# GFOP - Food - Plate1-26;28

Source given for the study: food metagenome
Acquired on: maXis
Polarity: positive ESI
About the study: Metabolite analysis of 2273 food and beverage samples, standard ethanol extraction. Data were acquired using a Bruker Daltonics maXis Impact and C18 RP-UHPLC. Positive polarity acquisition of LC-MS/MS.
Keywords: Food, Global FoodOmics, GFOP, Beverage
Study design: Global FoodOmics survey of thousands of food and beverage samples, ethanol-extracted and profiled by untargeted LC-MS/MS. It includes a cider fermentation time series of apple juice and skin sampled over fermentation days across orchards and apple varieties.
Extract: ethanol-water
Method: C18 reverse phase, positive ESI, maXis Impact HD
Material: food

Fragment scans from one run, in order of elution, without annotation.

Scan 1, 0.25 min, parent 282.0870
major, over 20%: 118.0864 / 150.0897
minor, up to 20%: 86.0610 / 87.0469 / 104.0719 / 106.0516 / 127.0394 / 143.0194 / 155.0199 / 161.0291 / 161.0679 / 162.0297 / 173.0285 / 183.0506 / 185.0276 / 192.0569 / 198.1125 / 203.0454 / 216.1227 / 221.0485 / 244.1167 / 262.1257

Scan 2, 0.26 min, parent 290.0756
major, over 20%: 144.1018 / 145.1055
minor, up to 20%: 98.9766 / 104.1057 / 109.0294 / 127.0404 / 128.0243 / 130.0855 / 146.0282 / 150.0923 / 155.0253 / 158.9948 / 161.0267 / 164.0326 / 170.0333 / 177.0031 / 184.0629 / 191.0365 / 200.0439 / 209.1255 / 219.0145 / 237.0248

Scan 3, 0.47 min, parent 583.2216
major, over 20%: 303.1047
minor, up to 20%: 141.0521 / 185.0419 / 304.1078 / 305.1123

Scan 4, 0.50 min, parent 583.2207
major, over 20%: 303.1052
minor, up to 20%: 141.0523 / 185.0418 / 304.1076 / 305.1084

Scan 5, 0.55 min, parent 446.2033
major, over 20%: 120.0811 / 166.0861
minor, up to 20%: 85.0329 / 121.0862 / 149.0612 / 167.0886 / 266.1353 / 283.1659

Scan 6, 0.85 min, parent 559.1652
major, over 20%: 397.1074 / 559.1651
minor, up to 20%: 145.0524 / 396.1059 / 398.1216 / 541.1461

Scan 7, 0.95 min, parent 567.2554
major, over 20%: 188.0707 / 205.0974
minor, up to 20%: 144.0804 / 146.0593 / 159.0921 / 189.0735 / 206.1016

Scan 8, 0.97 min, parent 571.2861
major, over 20%: 188.0708 / 189.0737 / 205.0985
minor, up to 20%: 132.0831 / 146.0601 / 147.0651 / 159.0942 / 170.0607 / 206.1002 / 337.1003

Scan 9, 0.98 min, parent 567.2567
major, over 20%: 188.0705 / 205.0968
minor, up to 20%: 146.0601 / 189.0748 / 206.1027 / 385.1478

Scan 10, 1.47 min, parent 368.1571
major, over 20%: 156.0372 / 195.0795 / 207.0678 / 219.0173 / 237.0307 / 293.0548 / 353.1572

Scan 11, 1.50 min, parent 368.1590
major, over 20%: 93.0713 / 97.0284 / 156.0370 / 175.0387 / 183.0636 / 219.0200 / 259.0823 / 353.1570

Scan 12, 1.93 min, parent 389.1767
major, over 20%: 389.1780
minor, up to 20%: 148.0772 / 177.0599 / 387.1615

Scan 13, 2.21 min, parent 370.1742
major, over 20%: 135.1148 / 147.0435 / 153.1270 / 158.9974 / 177.0047 / 193.0497 / 193.1196 / 195.0785 / 195.1352 / 200.0462 / 201.0361 / 203.0530 / 204.0835 / 269.1048
minor, up to 20%: 81.0730 / 165.0652 / 170.0330 / 204.0580 / 219.0206 / 227.0915 / 245.1092 / 287.1136

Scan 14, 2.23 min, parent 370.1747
major, over 20%: 135.1178 / 153.1276 / 158.9945 / 177.0061 / 193.0490 / 193.1211 / 195.0759 / 195.1362 / 201.0366 / 203.0535 / 269.1006
minor, up to 20%: 81.0715 / 107.0844 / 154.1308 / 163.0299 / 186.0755 / 200.0431 / 204.0865 / 207.0616 / 219.0201 / 245.1068 / 287.1144

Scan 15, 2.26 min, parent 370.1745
major, over 20%: 135.1160 / 153.1287 / 158.9969 / 177.0060 / 193.0503 / 193.1196 / 195.0790 / 195.1351 / 201.0367 / 203.0517 / 269.1088
minor, up to 20%: 93.0694 / 107.0838 / 150.0628 / 154.1316 / 175.0412 / 186.0719 / 204.0830 / 207.0645 / 208.0678 / 245.1033 / 287.1180

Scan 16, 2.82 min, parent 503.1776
major, over 20%: 137.0602 / 179.0703
minor, up to 20%: 85.0295 / 97.0295 / 109.0277 / 127.0400 / 138.0622 / 145.0519 / 161.0614 / 180.0760 / 191.0693 / 193.0498 / 194.0518 / 197.0807 / 203.0701 / 221.0785 / 245.0791 / 263.0881 / 287.0928 / 288.0910 / 341.1210 / 342.1702

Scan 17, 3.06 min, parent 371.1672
major, over 20%: 371.1709
minor, up to 20%: 145.0309 / 155.0835 / 167.0714 / 185.0429 / 203.0536 / 207.0645 / 207.1024 / 369.1479

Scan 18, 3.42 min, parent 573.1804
major, over 20%: 411.1268 / 573.1794
minor, up to 20%: 207.0675 / 211.0769 / 215.1062 / 228.0945 / 229.0904 / 243.1044 / 245.0851 / 247.0999 / 249.0721 / 289.0956 / 387.1374 / 412.1310 / 413.1348 / 557.2917 / 558.2883 / 571.2717

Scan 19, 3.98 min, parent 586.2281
major, over 20%: 207.0651 / 380.1711 / 381.1736
minor, up to 20%: 135.0808 / 145.0499 / 147.0455 / 175.0385 / 187.1131 / 208.0696 / 215.1057 / 218.1176 / 219.1229 / 233.1173 / 245.1178 / 263.1298 / 382.1771 / 586.2289

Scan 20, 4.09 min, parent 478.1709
major, over 20%: 174.0546 / 230.1168
minor, up to 20%: 127.0398 / 145.0509 / 175.0582 / 179.0693 / 191.1442 / 209.1530 / 231.1200

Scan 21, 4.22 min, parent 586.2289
major, over 20%: 207.0650 / 218.1176 / 380.1705 / 381.1743
minor, up to 20%: 120.0813 / 147.0436 / 174.0922 / 175.0387 / 188.1442 / 193.0487 / 200.1070 / 208.0685 / 219.1204 / 336.1426 / 382.1749 / 417.1804 / 502.1985 / 586.2267

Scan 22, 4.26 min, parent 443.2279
major, over 20%: 289.0542 / 397.1843 / 441.1745
minor, up to 20%: 128.0629 / 144.0798 / 145.0632 / 159.0798 / 169.0642 / 171.0856 / 183.0817 / 193.1205 / 203.0541 / 223.1110 / 235.1113 / 245.0637 / 261.1275 / 337.1596 / 355.1694 / 356.1789 / 398.1858 / 441.1150 / 441.2486

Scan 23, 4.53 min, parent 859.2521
major, over 20%: 389.1239 / 391.1027 / 392.1046
minor, up to 20%: 127.0393 / 145.0513 / 179.0703 / 191.0716 / 193.0476 / 205.0743 / 207.0641 / 208.0683 / 221.0815 / 271.0788 / 289.0976 / 359.1133 / 390.1274 / 393.1104 / 405.1200 / 406.1240 / 407.1256 / 433.1317 / 857.2957

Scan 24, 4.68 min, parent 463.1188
major, over 20%: 389.0883 / 419.1340 / 420.1420
minor, up to 20%: 158.9945 / 175.0349 / 177.0070 / 182.9993 / 201.0067 / 219.0169 / 221.0895 / 225.0056 / 243.0175 / 255.0396 / 261.0299 / 303.0319 / 361.0906 / 386.0995 / 390.0890 / 404.1067 / 405.1101

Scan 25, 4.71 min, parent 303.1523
major, over 20%: 265.1082 / 294.1460 / 303.1517
minor, up to 20%: 186.0839 / 191.0735 / 197.0808 / 200.0869 / 207.0853 / 212.0973 / 218.0977 / 226.1317 / 227.1067 / 231.0913 / 247.1046 / 250.1028 / 256.1029 / 274.1502 / 279.1396 / 280.1511 / 288.1487 / 289.1600 / 295.1437

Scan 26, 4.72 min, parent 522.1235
major, over 20%: 274.0714
minor, up to 20%: 107.0860 / 127.0369 / 133.0682 / 191.0680 / 193.0845 / 207.0634 / 219.0189 / 275.0733 / 276.0805 / 303.1505 / 359.1145 / 360.1154 / 391.0977 / 522.1229

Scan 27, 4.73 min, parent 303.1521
major, over 20%: 265.1060 / 294.1474 / 303.1520
minor, up to 20%: 137.0620 / 149.0614 / 175.0761 / 186.0845 / 189.0919 / 191.0710 / 198.0699 / 200.0876 / 206.0818 / 218.0977 / 226.0966 / 227.0988 / 240.1253 / 250.1018 / 256.1034 / 257.1085 / 285.1380 / 288.1477 / 289.1531

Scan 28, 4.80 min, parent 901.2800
major, over 20%: 179.0707 / 193.0495 / 207.0653
minor, up to 20%: 137.0611 / 145.0488 / 161.0586 / 175.0393 / 180.0745 / 194.0533 / 197.0801 / 203.0715 / 208.0688 / 221.0786 / 245.0789 / 287.0902 / 323.1139 / 341.1232 / 351.1050 / 369.1183 / 419.1335 / 431.1334 / 667.2307

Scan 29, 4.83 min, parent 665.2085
major, over 20%: 359.1131 / 360.1160
minor, up to 20%: 329.0658 / 344.0872 / 361.1216 / 622.0310 / 623.0322

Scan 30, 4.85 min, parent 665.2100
major, over 20%: 359.1132 / 360.1127 / 622.0275
minor, up to 20%: 97.0298 / 127.0412 / 177.0553 / 193.0479 / 207.0678 / 219.0663 / 247.0991 / 272.0591 / 312.1047 / 329.0663 / 344.0912 / 361.1127 / 391.1015 / 419.1334 / 486.1577 / 540.0165 / 623.0346 / 663.3063

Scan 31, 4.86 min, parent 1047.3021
major, over 20%: 193.0487 / 405.1170
minor, up to 20%: 127.0424 / 145.0509 / 163.0619 / 194.0524 / 207.0668 / 208.0685 / 209.0755 / 229.0800 / 271.0812 / 328.1625 / 375.1086 / 389.1253 / 391.1037 / 406.1220 / 407.1229 / 419.1336 / 420.1376 / 433.1316 / 455.1258 / 1045.3711

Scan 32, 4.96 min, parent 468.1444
major, over 20%: 468.1438
minor, up to 20%: 127.0410 / 207.0616 / 309.0748 / 310.0743 / 390.1136 / 401.1146 / 402.1075 / 408.1146 / 418.1070 / 419.1052 / 420.1183 / 422.1432 / 432.1176 / 436.1180 / 437.1265 / 438.1339 / 450.1377 / 451.1422 / 452.1454 / 453.1400

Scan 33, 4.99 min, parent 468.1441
major, over 20%: 468.1447
minor, up to 20%: 286.1826 / 304.1899 / 309.0772 / 436.1172 / 437.1303 / 438.1311 / 450.1181 / 451.1429 / 452.1428

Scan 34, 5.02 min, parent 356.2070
major, over 20%: 356.2068
minor, up to 20%: 154.0523 / 166.0525 / 172.0620 / 184.0614 / 202.0739 / 218.0751 / 220.0798 / 221.0855 / 268.1890 / 294.2075 / 328.2102

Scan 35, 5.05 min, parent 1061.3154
major, over 20%: 193.0496 / 419.1337
minor, up to 20%: 127.0391 / 194.0535 / 271.0838 / 420.1368 / 421.1368 / 463.1249

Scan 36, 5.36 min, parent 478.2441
major, over 20%: 150.0908 / 180.1746 / 286.2151 / 478.2433
minor, up to 20%: 95.0859 / 107.0881 / 111.0814 / 121.0653 / 135.0699 / 135.1162 / 136.1213 / 137.1335 / 141.0168 / 151.0955 / 174.0910 / 175.0980 / 181.1773 / 244.0594 / 272.0569 / 287.2204 / 311.1503 / 350.1226

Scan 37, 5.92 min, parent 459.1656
major, over 20%: 243.1130 / 426.0879 / 427.0902 / 441.1101
minor, up to 20%: 137.1333 / 183.0913 / 185.1076 / 213.1008 / 244.1142 / 271.1089 / 369.1714 / 370.1758 / 398.0995 / 403.0967 / 417.0657 / 425.0835 / 428.0898 / 432.0883 / 433.1524 / 442.1168 / 456.1354 / 457.1399

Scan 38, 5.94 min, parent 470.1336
major, over 20%: 431.0812 / 440.0847
minor, up to 20%: 335.0503 / 344.0476 / 388.0594 / 394.0706 / 402.0605 / 410.0697 / 411.0735 / 416.0589 / 417.0842 / 422.0772 / 423.0885 / 431.3265 / 432.0827 / 433.0785 / 437.0979 / 439.0946 / 441.0917 / 446.1043 / 454.1181 / 455.1136

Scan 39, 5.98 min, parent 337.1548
major, over 20%: 337.1554
minor, up to 20%: 91.0549 / 120.0816 / 132.0824 / 162.0920 / 209.0934 / 210.0777 / 213.0780 / 230.1232 / 252.1052 / 256.1010 / 257.1071 / 263.1031 / 265.1100 / 267.1130 / 272.1052 / 278.0802 / 286.0725 / 292.1018 / 293.1038 / 323.1571 / 328.1505

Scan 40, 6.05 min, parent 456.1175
major, over 20%: 417.0645
minor, up to 20%: 137.1320 / 205.1219 / 223.1318 / 343.0598 / 374.0485 / 387.0577 / 388.0456 / 389.0878 / 394.0584 / 396.0560 / 402.0394 / 403.0676 / 404.1112 / 408.0632 / 409.0652 / 418.0701 / 419.1328 / 425.0772 / 426.0722 / 432.0869 / 441.0955

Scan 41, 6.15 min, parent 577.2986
major, over 20%: 355.1734 / 423.1602 / 425.1759 / 577.2967
minor, up to 20%: 107.0875 / 137.1344 / 138.1392 / 191.1438 / 201.0376 / 203.0532 / 205.1270 / 223.1295 / 353.1552 / 356.1777 / 357.1789 / 407.1634 / 424.1645 / 426.1823 / 533.3105 / 559.2888 / 560.2950 / 575.2805

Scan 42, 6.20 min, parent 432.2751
major, over 20%: 154.0502 / 228.0867 / 432.2740
minor, up to 20%: 155.0544 / 173.1324 / 180.0670 / 210.0755 / 211.0793 / 229.0891 / 403.1010 / 404.0955

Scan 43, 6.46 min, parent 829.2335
major, over 20%: 411.1054 / 412.1087 / 441.1166
minor, up to 20%: 381.0579 / 396.0818 / 413.1117 / 429.1186 / 442.1193

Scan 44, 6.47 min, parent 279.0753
major, over 20%: 218.0161 / 232.0319 / 241.0373 / 250.0414
minor, up to 20%: 165.0533 / 189.0129 / 195.0188 / 198.0184 / 204.0181 / 207.0234 / 209.0094 / 211.0259 / 212.0164 / 221.0221 / 226.0286 / 227.0226 / 234.0198 / 249.0491

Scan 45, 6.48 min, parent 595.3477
major, over 20%: 337.2743
minor, up to 20%: 95.0867 / 109.1016 / 121.1005 / 123.1183 / 127.0394 / 135.1181 / 137.0988 / 137.1318 / 138.1383 / 161.1329 / 177.1299 / 177.1629 / 205.1226 / 223.1322 / 224.1349 / 241.1436 / 338.2761 / 367.1761 / 385.1833 / 419.1340 / 511.1212

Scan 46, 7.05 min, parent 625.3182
major, over 20%: 622.0287 / 623.0311
minor, up to 20%: 393.9702 / 455.9880 / 475.9945 / 477.9903 / 540.0052 / 558.0154 / 625.3215

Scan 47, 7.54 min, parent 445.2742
major, over 20%: 155.0112 / 232.1689 / 276.1950 / 330.2803 / 368.2949 / 386.3049 / 387.3106 / 404.3151 / 430.2960
minor, up to 20%: 137.1313 / 178.0846 / 220.1693 / 247.1927 / 248.2014 / 286.2169 / 302.2096 / 304.2269 / 331.2776 / 342.2780 / 344.2992 / 370.2680 / 412.2841

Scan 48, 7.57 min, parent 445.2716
major, over 20%: 232.1688 / 247.1942 / 330.2798 / 368.2969 / 386.3059 / 387.3072 / 404.3147 / 430.2943
minor, up to 20%: 137.1316 / 220.1348 / 220.1697 / 234.1844 / 246.1848 / 248.2003 / 276.1949 / 304.2277 / 331.2806 / 342.2798 / 344.2979 / 384.2890 / 412.2829 / 431.3060

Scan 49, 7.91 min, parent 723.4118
major, over 20%: 120.0815 / 222.2212 / 723.4147
minor, up to 20%: 81.0733 / 137.1321 / 223.2239 / 236.1070 / 242.1159 / 267.2456 / 277.2281 / 282.1107 / 283.1181 / 309.1232 / 369.2900 / 395.2723 / 417.1800 / 429.1813 / 502.2001 / 570.2588 / 571.2756 / 610.3292 / 695.4167

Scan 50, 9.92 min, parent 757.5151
major, over 20%: 184.0728 / 757.5189
minor, up to 20%: 175.1306 / 505.3328 / 563.3774 / 631.5754 / 679.4596

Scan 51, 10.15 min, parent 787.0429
major, over 20%: 184.0730 / 787.0433
minor, up to 20%: 157.1110 / 185.0777 / 277.1888 / 389.2451 / 505.3300 / 563.3757 / 599.5014 / 679.4515 / 737.5059 / 785.5331

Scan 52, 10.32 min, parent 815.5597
major, over 20%: 815.5606
minor, up to 20%: 117.0906 / 157.1113 / 233.1738 / 284.8130 / 337.1036 / 429.2828 / 447.2932 / 505.3341 / 563.3707 / 599.5115 / 621.4195 / 631.5721 / 671.5936 / 672.6139 / 673.6048 / 679.4620

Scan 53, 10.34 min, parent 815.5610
major, over 20%: 815.5621
minor, up to 20%: 117.0917 / 157.0983 / 184.0688 / 186.1191 / 215.1443 / 284.8144 / 389.2511 / 447.2855 / 505.3367 / 563.3741 / 631.5558 / 671.6011 / 672.6106 / 679.4659 / 737.4954

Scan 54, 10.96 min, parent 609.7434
major, over 20%: 609.7455
minor, up to 20%: 505.3378 / 563.3755 / 607.4031

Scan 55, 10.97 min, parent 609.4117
major, over 20%: 609.4121
minor, up to 20%: 203.0527 / 409.2677 / 438.2843 / 447.2997 / 505.3441 / 563.3851

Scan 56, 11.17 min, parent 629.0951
major, over 20%: 629.0960
minor, up to 20%: 342.2216 / 438.2858 / 438.7886 / 505.3378

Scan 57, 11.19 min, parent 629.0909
major, over 20%: 629.0948
minor, up to 20%: 115.0774 / 331.2072 / 371.2433 / 380.2504 / 389.2525 / 409.2606 / 447.2895 / 467.3146 / 505.3381 / 563.3778

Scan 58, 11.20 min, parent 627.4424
major, over 20%: 624.0319
minor, up to 20%: 389.2487 / 409.2697 / 467.3123 / 496.3257 / 505.3390 / 542.0145 / 621.4162 / 624.3748 / 625.3156

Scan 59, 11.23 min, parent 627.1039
major, over 20%: 624.0294 / 625.0444
minor, up to 20%: 313.1973 / 380.2463 / 389.2505 / 505.3424 / 542.0070 / 560.0136 / 563.3741 / 613.0869 / 623.0423 / 623.9534

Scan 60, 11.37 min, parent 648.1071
major, over 20%: 648.1064
minor, up to 20%: 467.3091

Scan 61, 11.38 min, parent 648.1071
major, over 20%: 648.1065
minor, up to 20%: 337.1025 / 438.2884 / 447.2864 / 467.3101

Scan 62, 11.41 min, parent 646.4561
major, over 20%: 380.2473 / 389.2470 / 409.2654 / 438.7914 / 447.2807 / 467.3086 / 505.3318 / 563.3663

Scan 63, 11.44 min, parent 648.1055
major, over 20%: 648.1058
minor, up to 20%: 157.1051 / 351.2212 / 389.2500 / 400.2618 / 409.2635 / 409.7633 / 438.2874 / 438.7905 / 496.3290 / 505.3415 / 563.3737 / 621.4151 / 622.4183 / 632.4149
